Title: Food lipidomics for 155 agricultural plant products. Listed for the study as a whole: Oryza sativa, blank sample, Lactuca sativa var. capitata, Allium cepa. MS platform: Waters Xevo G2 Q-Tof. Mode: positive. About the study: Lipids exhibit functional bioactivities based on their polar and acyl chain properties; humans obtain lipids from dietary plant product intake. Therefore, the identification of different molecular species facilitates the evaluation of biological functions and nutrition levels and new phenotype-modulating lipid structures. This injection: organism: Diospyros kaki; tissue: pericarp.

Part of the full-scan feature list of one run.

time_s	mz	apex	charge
682	155.122	3.6e2	-
682	980.892	3.3e2	-
683	149.935	7.2e2	-
683	111.091	5.3e2	-
683	171.149	4.5e2	-
683	1014.817	8.5e2	-
683	279.158	5.6e2	-
683	790.664	3.9e2	-
683	151.123	3.6e2	-
683	156.140	3.2e2	-
683	533.405	5.3e2	-
684	170.129	1.0e3	-
684	190.956	7.6e2	-
684	151.128	3.4e2	-
684	147.931	7.5e2	-
684	149.925	6.5e2	-
684	338.335	5.5e2	-
684	125.101	4.3e2	-
684	987.812	4.1e2	-
684	1007.908	7.3e2	-
684	128.112	4.9e2	-
685	789.644	7.5e2	-
685	301.212	3.9e2	-
685	129.101	3.3e2	-
685	1041.876	4.4e2	-
686	183.150	5.0e2	-
686	991.820	4.9e2	-
686	125.109	4.5e2	-
686	392.280	4.6e2	-
686	279.159	5.1e2	-
687	1006.876	3.8e2	-
687	170.131	1.1e3	-
687	788.634	5.0e2	-
688	190.954	5.2e2	-
689	167.035	3.8e2	-
689	1040.861	3.4e2	-
689	171.135	3.2e2	-
689	427.368	4.8e2	-
689	392.288	3.8e2	-
689	1040.828	3.7e2	-
689	128.105	3.2e2	-
690	149.026	8.2e2	-
690	1041.855	5.0e2	1
690	1033.877	3.4e2	-
690	1016.878	4.9e2	-
691	427.382	3.6e2	-
691	169.132	8.6e2	-
691	125.105	5.9e2	-
691	128.109	6.1e2	-
691	155.120	4.3e2	-
692	1016.829	7.0e2	-
692	183.151	5.9e2	-
692	114.092	3.4e2	-
692	190.958	6.9e2	-
692	171.151	4.4e2	-
693	149.932	1.1e3	-
693	188.956	5.3e2	-
693	1017.855	5.0e2	-
693	167.033	4.1e2	-
693	338.334	5.7e2	-
694	990.814	1.0e3	-
694	219.178	7.0e2	-
694	190.961	6.6e2	-
694	205.079	5.3e2	-
694	156.138	4.2e2	-
694	111.093	7.4e2	-
694	183.145	5.0e2	-
694	128.106	4.5e2	-
694	978.897	3.2e2	-
695	1015.824	8.0e2	-
695	371.312	3.9e2	-
695	129.107	3.5e2	-
695	170.128	1.0e3	-
695	188.960	8.8e2	-
695	279.153	6.2e2	-
695	301.218	4.1e2	-
696	427.374	6.5e2	-
696	151.124	3.7e2	-
696	155.119	5.7e2	-
696	789.641	3.6e2	-
697	1015.843	9.0e2	-
697	128.111	5.6e2	-
698	1014.837	6.8e2	1
698	167.032	7.4e2	-
699	762.599	4.5e2	-
699	197.158	3.4e2	-
699	787.626	5.1e2	-
699	1015.870	3.5e2	1
700	1015.845	7.2e2	-
700	183.150	4.3e2	-
700	125.106	6.8e2	-
700	1018.859	3.7e2	-
701	147.933	8.5e2	-
701	188.957	7.1e2	-
701	1014.807	3.6e2	-
701	427.373	5.3e2	-
701	392.291	4.7e2	-
701	171.148	3.9e2	-
701	206.154	3.6e2	-
701	1014.839	5.3e2	-
701	151.122	4.4e2	-
702	183.153	4.8e2	-
702	207.165	3.4e2	-
702	989.812	7.5e2	1
702	155.113	3.8e2	-
702	1033.839	3.6e2	-
703	787.641	4.9e2	-
703	301.219	3.8e2	-
703	155.119	3.3e2	-
703	137.108	7.3e2	-
703	338.343	3.4e2	-
703	1016.835	8.6e2	-
703	1043.860	6.0e2	-
703	139.127	3.6e2	-
703	149.025	8.3e2	-
704	155.120	4.9e2	-
704	1017.849	8.1e2	-
704	149.021	5.2e2	-
705	207.159	4.2e2	-
705	183.147	4.0e2	-
705	988.805	7.7e2	-
706	128.109	7.8e2	-
706	763.633	3.5e2	1
706	450.355	3.4e2	-
706	139.125	5.2e2	-
706	988.833	5.0e2	-
706	533.406	4.2e2	-
706	118.087	3.3e2	-
707	1016.848	1.1e3	-
707	1017.896	4.2e2	-
708	129.103	4.5e2	-
708	790.641	7.6e2	-
708	392.284	5.0e2	-
708	1042.873	6.1e2	-
708	989.834	4.8e2	-
708	392.297	3.7e2	-
708	1016.831	8.1e2	-
708	790.655	6.7e2	-
709	279.163	3.7e2	-
710	190.959	8.0e2	-
710	128.108	6.2e2	-
710	988.787	4.4e2	-
710	787.628	3.6e2	1
710	427.380	4.8e2	-
711	167.034	5.6e2	-
711	279.168	3.9e2	-
711	149.021	6.8e2	-
711	988.820	3.5e2	-
712	688.481	3.4e2	-
712	762.584	4.0e2	-
712	129.108	4.5e2	-
712	183.151	4.5e2	-
712	787.638	3.9e2	-
712	219.177	3.4e2	-
712	171.150	4.1e2	-
712	167.037	3.7e2	-
713	533.418	6.1e2	-
713	392.293	4.0e2	-
713	149.025	1.0e3	-
713	762.624	9.0e2	1
713	1017.859	7.7e2	-
713	1042.874	6.1e2	-
714	427.373	4.9e2	-
715	128.109	3.8e2	-
716	111.089	5.0e2	-
716	199.170	5.5e2	-
716	165.138	5.0e2	-
716	170.156	4.1e2	-
716	1017.854	7.2e2	-
716	155.118	4.6e2	-
716	301.215	3.4e2	-
717	1042.876	4.2e2	-
717	171.151	5.1e2	-
717	789.655	1.1e3	-
717	1042.860	5.7e2	-
718	1149.050	3.9e2	-
718	129.105	5.6e2	-
718	988.815	4.4e2	-
718	207.160	4.3e2	-
718	279.169	4.1e2	-
718	1016.882	3.6e2	-
718	301.210	5.9e2	-
718	190.959	8.2e2	-
718	790.672	7.5e2	-
718	762.637	6.0e2	-
719	111.092	6.4e2	-
719	158.157	3.3e2	-
719	125.107	4.7e2	-
719	989.845	3.9e2	-
719	1015.850	3.7e2	-
720	391.293	1.0e3	-
720	207.160	7.3e2	-
720	151.121	4.3e2	-
720	128.109	5.5e2	1
720	188.959	8.9e2	-
721	171.151	4.8e2	-
721	790.663	3.9e2	-
721	1016.861	8.8e2	-
721	167.031	3.6e2	-
721	139.122	4.8e2	-
